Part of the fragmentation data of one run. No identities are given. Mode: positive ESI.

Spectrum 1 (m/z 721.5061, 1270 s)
113.137 → 0.014 | 159.113 → 0.014 | 180.866 → 0.014 | 184.073 → 1.000 | 185.077 → 0.286 | 186.077 → 0.123 | 189.793 → 0.014 | 207.782 → 0.019 | 223.128 → 0.013 | 245.302 → 0.014 | 267.776 → 0.015 | 357.799 → 0.015 | 397.249 → 0.015 | 517.859 → 0.014 | 578.523 → 0.027 | 580.532 → 0.061 | 605.494 → 0.016 | 667.593 → 0.017

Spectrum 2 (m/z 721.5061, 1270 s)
184.049 → 0.601 | 185.036 → 0.175 | 186.175 → 0.082 | 478.445 → 0.014 | 480.329 → 0.027 | 566.669 → 0.022 | 574.635 → 0.013 | 577.589 → 0.026 | 578.604 → 0.207 | 579.551 → 0.307 | 580.647 → 1.000 | 598.693 → 0.023 | 606.699 → 0.022 | 623.619 → 0.031 | 636.762 → 0.016 | 643.861 → 0.017 | 703.761 → 0.012 | 704.483 → 0.018

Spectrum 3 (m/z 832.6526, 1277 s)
104.107 → 0.038 | 146.982 → 0.190 | 184.073 → 0.646 | 219.152 → 0.039 | 255.064 → 0.035 | 304.934 → 0.045 | 312.152 → 0.045 | 463.960 → 0.039 | 478.663 → 0.038 | 491.697 → 0.036 | 528.346 → 0.047 | 624.012 → 0.043 | 648.569 → 0.141 | 649.574 → 1.000 | 773.565 → 0.200

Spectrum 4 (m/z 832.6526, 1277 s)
184.124 → 0.034 | 355.155 → 0.022 | 506.391 → 0.023 | 528.289 → 0.023 | 647.627 → 0.021 | 649.554 → 0.083 | 665.154 → 0.030 | 689.815 → 0.074 | 690.514 → 0.045 | 691.616 → 0.182 | 745.540 → 0.031 | 772.674 → 0.108 | 773.618 → 1.000 | 774.633 → 0.374 | 788.691 → 0.015 | 789.564 → 0.072 | 796.649 → 0.013 | 812.751 → 0.014

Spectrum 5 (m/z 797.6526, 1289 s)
184.036 → 1.000 | 184.957 → 0.035 | 613.554 → 0.104 | 614.526 → 0.100 | 655.588 → 0.073 | 656.571 → 0.845 | 657.423 → 0.012 | 737.505 → 0.599 | 738.499 → 0.515 | 739.290 → 0.014 | 754.580 → 0.015 | 755.581 → 0.060 | 779.587 → 0.183

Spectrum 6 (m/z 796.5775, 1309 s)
93.070 → 0.033 | 95.085 → 0.054 | 97.101 → 0.021 | 107.085 → 0.030 | 109.101 → 0.039 | 121.101 → 0.047 | 125.000 → 0.020 | 135.117 → 0.046 | 146.982 → 0.021 | 149.133 → 0.022 | 184.073 → 1.000 | 205.195 → 0.025 | 265.253 → 0.043 | 339.290 → 0.024 | 360.327 → 0.022 | 612.570 → 0.025 | 613.576 → 0.019 | 655.566 → 0.652

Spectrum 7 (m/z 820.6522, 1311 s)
120.967 → 0.061 | 126.138 → 0.044 | 146.980 → 0.089 | 164.009 → 0.066 | 165.113 → 0.053 | 184.073 → 1.000 | 231.950 → 0.047 | 279.194 → 0.045 | 310.815 → 0.049 | 411.995 → 0.048 | 473.544 → 0.048 | 547.734 → 0.050 | 595.030 → 0.050 | 637.575 → 0.245 | 657.581 → 0.093 | 679.562 → 0.276 | 721.080 → 0.048 | 761.558 → 0.133

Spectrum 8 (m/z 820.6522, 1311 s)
184.156 → 0.081 | 478.493 → 0.030 | 504.500 → 0.018 | 506.448 → 0.038 | 507.342 → 0.023 | 532.447 → 0.020 | 552.591 → 0.013 | 605.764 → 0.022 | 635.654 → 0.108 | 664.942 → 0.022 | 677.786 → 0.092 | 679.604 → 1.000 | 680.305 → 0.024 | 761.657 → 0.552 | 762.688 → 0.950 | 777.584 → 0.134 | 784.758 → 0.018 | 790.617 → 0.013

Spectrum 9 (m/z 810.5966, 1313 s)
146.982 → 0.885 | 184.074 → 0.098 | 467.254 → 0.031 | 469.269 → 0.010 | 526.328 → 0.011 | 605.551 → 0.423 | 606.556 → 0.015 | 626.572 → 0.017 | 627.532 → 1.000 | 628.540 → 0.033 | 750.567 → 0.019 | 751.525 → 0.702 | 752.534 → 0.029 | 810.599 → 0.468

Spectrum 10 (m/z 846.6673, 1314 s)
184.103 → 0.044 | 478.411 → 0.043 | 504.410 → 0.015 | 506.338 → 0.034 | 562.390 → 0.024 | 564.390 → 0.018 | 652.874 → 0.020 | 661.742 → 0.047 | 704.149 → 0.053 | 705.691 → 0.444 | 718.332 → 0.017 | 786.664 → 0.086 | 787.600 → 0.116 | 788.670 → 1.000 | 800.717 → 0.014 | 803.627 → 0.028 | 810.678 → 0.029 | 817.336 → 0.048

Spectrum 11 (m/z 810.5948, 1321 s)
95.085 → 0.012 | 146.982 → 1.000 | 184.073 → 0.045 | 265.253 → 0.025 | 267.268 → 0.011 | 467.253 → 0.052 | 469.269 → 0.016 | 504.345 → 0.013 | 506.360 → 0.010 | 526.327 → 0.011 | 605.550 → 0.500 | 627.532 → 0.807 | 751.524 → 0.275 | 810.600 → 0.118

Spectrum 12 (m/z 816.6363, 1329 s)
184.038 → 1.000 | 185.039 → 0.252 | 186.012 → 0.080 | 506.391 → 0.011 | 631.597 → 0.022 | 757.471 → 0.011 | 758.553 → 0.013 | 773.635 → 0.016

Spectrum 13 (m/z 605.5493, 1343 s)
135.057 → 0.029 | 137.064 → 0.029 | 149.153 → 0.015 | 151.099 → 0.025 | 163.208 → 0.011 | 165.214 → 0.023 | 247.235 → 0.078 | 249.294 → 0.023 | 265.199 → 0.332 | 266.224 → 0.012 | 267.190 → 0.111 | 321.268 → 0.065 | 323.311 → 0.017 | 531.492 → 0.041 | 549.674 → 0.013 | 586.646 → 0.009 | 587.557 → 0.030 | 605.544 → 1.000

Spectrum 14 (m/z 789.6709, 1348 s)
184.022 → 1.000 | 185.022 → 0.196 | 185.996 → 0.053 | 441.227 → 0.011 | 506.285 → 0.021 | 604.610 → 0.015 | 664.698 → 0.023 | 665.603 → 0.036 | 745.608 → 0.022 | 746.513 → 0.054 | 747.527 → 0.012 | 770.737 → 0.025 | 771.648 → 0.059

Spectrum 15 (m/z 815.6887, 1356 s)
184.071 → 1.000 | 185.062 → 0.231 | 186.058 → 0.063 | 467.298 → 0.010 | 532.337 → 0.039 | 630.591 → 0.057 | 756.607 → 0.015 | 773.576 → 0.017 | 797.732 → 0.114 | 798.585 → 0.011

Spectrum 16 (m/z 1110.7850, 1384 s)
606.607 → 0.194 | 624.550 → 1.000 | 625.220 → 0.022 | 785.260 → 0.011 | 786.552 → 0.176 | 947.505 → 0.021 | 948.592 → 0.398 | 1092.819 → 0.032

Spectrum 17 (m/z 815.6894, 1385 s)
184.026 → 1.000 | 185.019 → 0.284 | 186.027 → 0.106 | 797.668 → 0.288

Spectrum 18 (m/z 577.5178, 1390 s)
121.107 → 0.018 | 123.060 → 0.029 | 135.089 → 0.051 | 137.023 → 0.035 | 149.101 → 0.033 | 151.121 → 0.027 | 163.095 → 0.023 | 165.080 → 0.033 | 221.243 → 0.026 | 237.193 → 0.017 | 239.165 → 0.209 | 247.203 → 0.119 | 265.188 → 0.504 | 297.290 → 0.015 | 313.247 → 0.136 | 321.243 → 0.090 | 503.452 → 0.056 | 577.510 → 1.000

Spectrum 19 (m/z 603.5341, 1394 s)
135.068 → 0.090 | 149.071 → 0.087 | 151.063 → 0.047 | 163.086 → 0.046 | 165.108 → 0.053 | 177.140 → 0.030 | 237.145 → 0.033 | 247.167 → 0.258 | 265.178 → 1.000 | 293.221 → 0.047 | 303.261 → 0.031 | 321.228 → 0.238 | 323.374 → 0.028 | 339.235 → 0.277 | 511.431 → 0.044 | 529.472 → 0.251 | 547.550 → 0.061 | 585.600 → 0.040

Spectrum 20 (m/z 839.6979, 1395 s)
184.061 → 1.000 | 656.603 → 0.032 | 698.705 → 0.011 | 779.675 → 0.062 | 780.608 → 0.223 | 809.843 → 0.010 | 821.810 → 0.256

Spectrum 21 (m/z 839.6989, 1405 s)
184.012 → 1.000 | 184.979 → 0.023 | 653.604 → 0.010 | 654.654 → 0.044 | 655.693 → 0.029 | 656.590 → 0.060 | 698.613 → 0.048 | 762.565 → 0.019 | 778.682 → 0.046 | 779.624 → 0.576 | 780.571 → 0.904 | 781.286 → 0.022 | 792.501 → 0.019 | 796.561 → 0.011 | 810.453 → 0.082 | 821.684 → 0.248

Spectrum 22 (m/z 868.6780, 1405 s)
184.015 → 1.000 | 528.358 → 0.039 | 564.375 → 0.014 | 630.745 → 0.074 | 648.591 → 0.041 | 683.712 → 0.043 | 792.759 → 0.352 | 808.728 → 0.030 | 809.802 → 0.055 | 810.667 → 0.229

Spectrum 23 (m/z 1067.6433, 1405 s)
843.394 → 0.029 | 844.396 → 0.029 | 899.457 → 0.145 | 900.461 → 0.189 | 955.519 → 0.656 | 956.522 → 1.000 | 1011.582 → 0.077 | 1012.586 → 0.144

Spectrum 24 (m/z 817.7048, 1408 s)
184.021 → 1.000 | 185.018 → 0.273 | 186.044 → 0.082 | 774.670 → 0.026 | 798.787 → 0.011 | 799.814 → 0.120

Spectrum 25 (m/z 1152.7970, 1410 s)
426.250 → 0.272 | 449.369 → 0.209 | 480.573 → 0.256 | 496.297 → 0.163 | 646.705 → 0.250 | 648.830 → 0.206 | 666.975 → 0.184 | 747.685 → 0.292 | 755.598 → 0.200 | 779.839 → 0.157 | 826.720 → 0.354 | 839.617 → 0.176 | 972.913 → 0.431 | 1084.921 → 0.199 | 1093.946 → 0.694 | 1111.143 → 0.364 | 1134.900 → 1.000 | 1140.532 → 0.193

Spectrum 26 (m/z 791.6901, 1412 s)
183.976 → 1.000 | 184.996 → 0.233 | 186.078 → 0.065 | 606.575 → 0.016 | 650.450 → 0.016 | 666.695 → 0.145 | 667.612 → 0.136 | 748.537 → 0.015 | 772.845 → 0.034 | 773.667 → 0.063

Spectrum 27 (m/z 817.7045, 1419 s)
184.036 → 1.000 | 185.056 → 0.261 | 186.071 → 0.099 | 632.607 → 0.024 | 693.563 → 0.014 | 757.736 → 0.011 | 774.650 → 0.018 | 799.798 → 0.132

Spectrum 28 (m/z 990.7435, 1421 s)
648.709 → 0.501 | 664.817 → 0.047 | 665.689 → 0.068 | 666.692 → 0.217 | 823.779 → 0.539 | 824.862 → 0.058 | 837.838 → 0.069 | 850.783 → 0.168 | 887.693 → 0.056 | 905.648 → 0.096 | 908.739 → 0.176 | 915.080 → 0.052 | 930.732 → 0.096 | 933.594 → 0.038 | 971.983 → 0.037 | 972.766 → 1.000 | 973.870 → 0.041 | 990.746 → 0.513

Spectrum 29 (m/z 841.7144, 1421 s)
184.037 → 1.000 | 184.946 → 0.017 | 656.693 → 0.050 | 658.416 → 0.015 | 700.619 → 0.021 | 717.757 → 0.013 | 781.645 → 0.051 | 782.604 → 0.171 | 783.679 → 0.065 | 811.856 → 0.040 | 823.676 → 0.135

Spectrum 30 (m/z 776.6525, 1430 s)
184.013 → 1.000 | 538.469 → 0.012 | 591.633 → 0.055 | 635.620 → 0.015 | 652.626 → 0.240 | 716.669 → 0.010 | 718.592 → 0.014 | 758.830 → 0.020

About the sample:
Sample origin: Homo sapiens
MS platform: LTQ Orbitrap Velos
Study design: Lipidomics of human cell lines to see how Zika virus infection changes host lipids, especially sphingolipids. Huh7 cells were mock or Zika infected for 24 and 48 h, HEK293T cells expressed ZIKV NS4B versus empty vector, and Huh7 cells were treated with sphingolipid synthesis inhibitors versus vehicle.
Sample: strain: Huh7 cell line; material: cultured cells (lipid extract); time: 48 h post infection; treatment: mock infection; method: positive ion mode lipidomics, LC-MS/MS
Study: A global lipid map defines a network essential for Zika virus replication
